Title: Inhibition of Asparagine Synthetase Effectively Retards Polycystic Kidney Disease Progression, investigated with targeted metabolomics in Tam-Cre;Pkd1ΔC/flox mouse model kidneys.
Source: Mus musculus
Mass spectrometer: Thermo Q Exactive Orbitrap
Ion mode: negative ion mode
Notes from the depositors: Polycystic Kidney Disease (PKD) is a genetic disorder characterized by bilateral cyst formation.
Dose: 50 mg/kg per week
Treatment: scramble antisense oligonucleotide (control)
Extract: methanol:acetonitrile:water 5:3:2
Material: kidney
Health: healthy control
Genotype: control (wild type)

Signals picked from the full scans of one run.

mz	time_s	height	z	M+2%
372.808	237	1.7e5	1	-
218.852	237	1.5e5	-	-
117.929	237	7.1e5	-	-
256.846	237	3.5e5	-	-
80.917	237	4.6e5	-	-
156.921	237	1.1e5	-	-
161.100	238	1.4e5	-	-
341.197	238	6.6e4	-	-
126.965	238	4.9e5	-	-
234.820	238	8.4e4	-	-
191.020	238	2.1e5	-	-
115.051	238	1.6e5	-	-
394.756	239	6.1e4	-	-
162.893	239	2.1e5	-	-
334.797	239	1.5e5	-	-
121.030	239	7.8e4	-	-
155.002	239	4.5e5	-	-
316.779	240	4.5e5	1	-
292.837	240	3.3e5	-	-
339.796	240	1.1e5	-	-
161.100	240	1.1e5	-	-
340.796	240	2.6e5	-	-
338.761	240	6.1e4	-	-
106.041	240	2.6e5	-	-
338.795	240	1.9e5	-	-
337.797	240	1.7e5	-	-
109.041	240	8.6e4	-	-
94.981	241	5.8e5	-	-
162.893	241	2.3e5	-	-
336.796	241	9.8e4	-	-
314.785	242	6.9e4	-	-
117.929	242	6.0e5	-	-
126.965	242	4.7e5	-	-
191.020	242	1.7e5	-	-
257.846	242	7.9e4	-	-
121.030	242	7.7e4	-	-
162.893	243	2.2e5	-	-
156.895	243	1.3e5	-	-
89.024	243	1.9e5	1	-
109.041	243	1.1e5	-	-
191.020	244	1.5e5	-	-
126.965	244	4.8e5	-	-
141.017	244	3.9e5	-	-
192.911	244	1.4e5	-	-
141.017	246	5.3e5	-	-
156.921	246	1.1e5	-	-
89.024	247	1.8e5	-	-
126.965	248	4.5e5	-	-
121.030	248	8.1e4	-	-
192.911	248	1.7e5	-	-
181.009	248	1.5e5	1	-
270.942	248	1.1e5	-	-
99.006	249	3.4e5	1	-
204.971	249	2.1e5	-	-
100.986	249	1.0e5	-	-
286.974	249	8.8e4	-	-
162.960	249	8.5e4	-	-
310.935	249	8.4e4	-	-
228.932	249	7.0e4	-	-
127.001	249	5.0e5	1	-
156.895	249	1.2e5	-	-
112.986	249	9.9e4	-	-
352.945	249	6.9e4	-	-
192.911	249	1.7e5	-	-
246.981	249	1.2e5	-	-
176.984	249	9.3e4	-	-
109.041	250	1.8e5	-	-
98.025	251	1.4e5	-	-
121.030	251	7.0e4	-	-
114.934	251	1.8e5	-	-
106.041	252	3.9e5	1	-
126.965	253	4.5e5	-	-
117.929	253	4.0e5	-	-
106.041	253	3.3e5	-	-
74.025	253	2.2e5	-	-
114.934	253	1.9e5	-	-
159.894	254	1.2e5	-	-
115.051	254	2.4e5	-	-
109.041	254	2.2e5	-	-
162.893	255	1.7e5	-	-
80.917	255	4.4e5	-	-
94.981	255	3.9e5	-	-
160.893	255	1.3e5	-	-
74.025	255	2.5e5	-	-
86.025	256	1.3e5	-	-
97.041	256	2.0e5	-	-
114.934	256	1.7e5	-	-
120.032	256	1.5e5	-	-
132.923	256	1.1e5	-	-
162.893	257	1.7e5	-	-
89.024	258	1.9e5	-	-
162.893	258	1.8e5	-	-
121.030	258	7.7e4	-	-
117.929	258	3.9e5	-	-
155.002	259	2.9e5	-	-
156.895	259	1.0e5	-	-
89.024	259	1.7e5	-	-
126.965	259	4.5e5	-	-
115.051	259	2.6e5	-	-
74.025	260	2.7e5	-	-
98.025	260	2.4e5	-	-
97.041	260	2.1e5	-	-
99.020	260	1.6e5	-	-
86.025	260	1.6e5	-	-
92.025	260	1.4e5	-	-
91.030	260	1.2e5	-	-
107.025	260	6.3e4	-	-
122.036	260	6.3e4	-	-
113.036	260	1.1e5	-	-
94.981	261	3.5e5	-	-
97.041	261	2.0e5	-	-
74.025	261	2.6e5	-	-
121.030	261	8.2e4	-	-
117.929	262	3.5e5	-	-
115.051	262	2.8e5	-	-
97.041	262	2.5e5	-	-
99.020	262	1.5e5	-	-
95.025	262	1.1e5	-	-
124.052	262	1.0e5	-	-
126.965	262	4.5e5	-	-
68.014	262	3.5e5	-	-
109.041	262	2.6e5	-	-
75.009	262	2.3e5	-	-
86.025	262	1.6e5	-	-
136.052	262	8.9e4	-	-
107.025	262	8.4e4	-	-
122.036	262	6.8e4	-	-
74.025	262	2.9e5	-	-
132.923	262	1.1e5	-	-
162.893	263	1.6e5	-	-
121.030	263	8.8e4	-	-
94.981	263	3.1e5	-	-
98.025	263	2.6e5	-	-
117.929	264	3.3e5	-	-
115.051	264	2.8e5	-	-
120.032	264	1.4e5	-	-
162.893	265	1.5e5	-	-
86.025	265	1.7e5	-	-
113.036	265	1.3e5	-	-
80.917	265	4.4e5	-	-
68.014	265	3.1e5	-	-
98.025	265	2.6e5	-	-
97.041	265	2.5e5	-	-
124.052	265	1.0e5	-	-
94.981	265	3.4e5	-	-
85.004	265	9.0e4	-	-
120.032	266	1.5e5	-	-
113.036	266	1.3e5	-	-
126.965	267	4.7e5	-	-
115.051	267	3.1e5	-	-
132.923	267	1.3e5	-	-
80.917	268	4.2e5	-	-
89.024	268	1.8e5	-	-
121.030	268	8.7e4	-	-
115.051	268	3.0e5	-	-
155.002	268	2.7e5	-	-
86.025	268	1.8e5	-	-
162.893	268	1.4e5	-	-
93.021	268	9.9e4	-	-
120.032	269	1.4e5	-	-
94.981	269	3.0e5	-	-
115.051	269	3.0e5	-	-
121.030	269	8.4e4	-	-
98.025	270	2.8e5	-	-
68.014	270	3.5e5	-	-
75.009	270	2.6e5	1	-
109.041	270	2.2e5	-	-
95.025	270	1.2e5	-	-
107.025	270	7.1e4	-	-
125.036	270	6.6e4	-	-
86.025	270	1.8e5	-	-
132.923	271	1.3e5	-	-
121.030	271	8.5e4	-	-
120.032	271	1.5e5	-	-
80.917	272	4.4e5	-	-
155.002	272	2.5e5	1	-
86.025	272	1.8e5	-	-
94.981	272	2.9e5	-	-
115.051	273	3.0e5	-	-
113.036	273	1.5e5	-	-
98.025	273	2.9e5	-	-
78.919	274	4.2e5	-	-
120.032	274	1.4e5	-	-
80.917	274	4.5e5	-	-
86.025	274	1.9e5	-	-
89.024	274	1.9e5	-	-
69.009	274	1.2e5	-	-
94.981	274	3.1e5	-	-
68.014	274	3.1e5	-	-
97.041	274	2.2e5	-	-
72.009	275	1.5e5	-	-
117.929	276	3.3e5	-	-
80.917	276	4.5e5	-	-
98.025	276	3.2e5	-	-
132.923	276	1.6e5	-	-
126.965	277	4.7e5	-	-
68.014	277	3.1e5	-	-
86.025	277	2.1e5	-	-
94.981	277	3.0e5	-	-
74.025	278	3.5e5	-	-
